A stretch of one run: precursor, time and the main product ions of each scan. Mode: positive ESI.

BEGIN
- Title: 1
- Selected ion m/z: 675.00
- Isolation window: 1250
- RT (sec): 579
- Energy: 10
No.,mass,norm. int.
1,84.97,100
2,96.97,15
3,97.98,15
4,98.97,16
5,106.96,14
6,124.97,16
7,136.07,20
8,186.24,24
9,201.06,51
10,242.30,34
11,279.12,61
12,327.21,15
13,387.23,14
14,699.47,15
END

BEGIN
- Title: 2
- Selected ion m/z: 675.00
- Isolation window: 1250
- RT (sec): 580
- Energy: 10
No.,mass,norm. int.
1,84.97,100
2,96.97,16
3,97.98,15
4,98.97,17
5,106.96,14
6,124.97,17
7,136.07,20
8,186.24,26
9,201.06,53
10,242.30,33
11,279.12,59
12,327.21,15
13,663.42,25
14,663.93,15
END

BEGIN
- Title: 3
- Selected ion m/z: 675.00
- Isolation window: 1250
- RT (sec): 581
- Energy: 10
No.,mass,norm. int.
1,84.97,100
2,96.97,17
3,97.98,15
4,98.97,15
5,106.96,13
6,124.97,14
7,136.07,18
8,186.24,26
9,201.06,51
10,242.30,35
11,279.12,58
12,663.42,31
13,663.93,19
14,699.47,17
END

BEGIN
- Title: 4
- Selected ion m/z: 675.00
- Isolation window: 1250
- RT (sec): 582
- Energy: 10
No.,mass,norm. int.
1,84.97,100
2,96.97,17
3,97.98,16
4,98.97,16
5,124.97,15
6,136.07,19
7,186.24,27
8,201.06,56
9,242.30,38
10,279.12,62
11,429.19,22
12,582.37,18
13,663.42,24
14,765.48,17
END

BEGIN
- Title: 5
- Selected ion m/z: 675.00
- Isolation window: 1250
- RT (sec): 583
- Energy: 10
No.,mass,norm. int.
1,84.97,100
2,96.97,16
3,98.97,16
4,124.97,15
5,136.07,20
6,186.24,27
7,201.06,50
8,242.30,41
9,279.12,57
10,429.19,34
11,582.37,64
12,582.87,35
13,773.51,15
14,1141.75,22
END

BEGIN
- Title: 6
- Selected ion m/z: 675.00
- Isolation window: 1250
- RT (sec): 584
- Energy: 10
No.,mass,norm. int.
1,84.97,100
2,96.97,18
3,97.98,16
4,98.97,16
5,136.07,20
6,186.24,26
7,201.06,48
8,242.30,42
9,279.12,57
10,429.20,30
11,582.37,83
12,582.87,42
13,583.37,19
14,1141.75,25
END

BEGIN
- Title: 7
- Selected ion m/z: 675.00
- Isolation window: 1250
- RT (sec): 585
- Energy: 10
No.,mass,norm. int.
1,84.97,100
2,96.97,18
3,98.97,16
4,124.97,17
5,136.07,21
6,142.17,15
7,186.24,29
8,201.06,51
9,242.30,45
10,279.12,59
11,535.36,18
12,582.37,62
13,582.87,32
14,1141.75,17
END

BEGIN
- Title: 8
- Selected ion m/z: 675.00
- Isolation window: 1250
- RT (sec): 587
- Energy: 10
No.,mass,norm. int.
1,84.97,67
2,91.06,15
3,114.05,29
4,136.07,14
5,160.06,24
6,176.08,27
7,186.24,20
8,198.07,15
9,201.06,36
10,242.30,32
11,279.12,39
12,431.26,100
13,432.27,24
14,593.37,16
END

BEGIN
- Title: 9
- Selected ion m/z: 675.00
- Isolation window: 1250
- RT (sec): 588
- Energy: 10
No.,mass,norm. int.
1,84.97,25
2,91.06,9
3,114.05,19
4,160.06,16
5,176.09,20
6,186.24,7
7,198.07,12
8,201.06,13
9,215.15,8
10,242.30,12
11,279.12,15
12,357.12,11
13,431.26,100
14,432.27,22
END

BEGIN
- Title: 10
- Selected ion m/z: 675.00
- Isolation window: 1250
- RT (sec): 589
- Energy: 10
No.,mass,norm. int.
1,84.97,22
2,91.06,7
3,114.05,15
4,160.06,13
5,176.09,16
6,186.24,7
7,198.07,9
8,201.06,12
9,215.15,8
10,242.30,11
11,279.12,14
12,357.12,9
13,431.26,100
14,432.27,22
END

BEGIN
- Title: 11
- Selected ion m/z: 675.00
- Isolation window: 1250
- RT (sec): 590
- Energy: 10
No.,mass,norm. int.
1,84.97,41
2,114.05,13
3,136.07,9
4,160.06,11
5,176.08,14
6,186.24,12
7,198.07,9
8,201.06,24
9,215.15,8
10,242.30,21
11,279.12,25
12,357.12,8
13,431.26,100
14,432.27,23
END

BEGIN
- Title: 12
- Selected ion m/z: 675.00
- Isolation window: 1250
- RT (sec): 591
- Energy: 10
No.,mass,norm. int.
1,84.97,98
2,96.97,16
3,98.97,16
4,136.07,20
5,142.17,16
6,186.24,29
7,201.06,50
8,242.30,52
9,279.12,55
10,371.24,15
11,431.26,100
12,432.27,22
13,604.39,46
14,604.89,26
END

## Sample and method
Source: Homo sapiens
MS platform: Waters Xevo-G2-S
Material: T cells
Clinical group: healthy donor
Genotype: untransduced (no CAR)
Extract: 80% methanol
Medium: TexMACS with IL-7, IL-15 and 3% human serum
Run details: treatment: Untreated
Study: Metabolomic analysis of CAR T-cells and untransduced T-cells from healthy donor
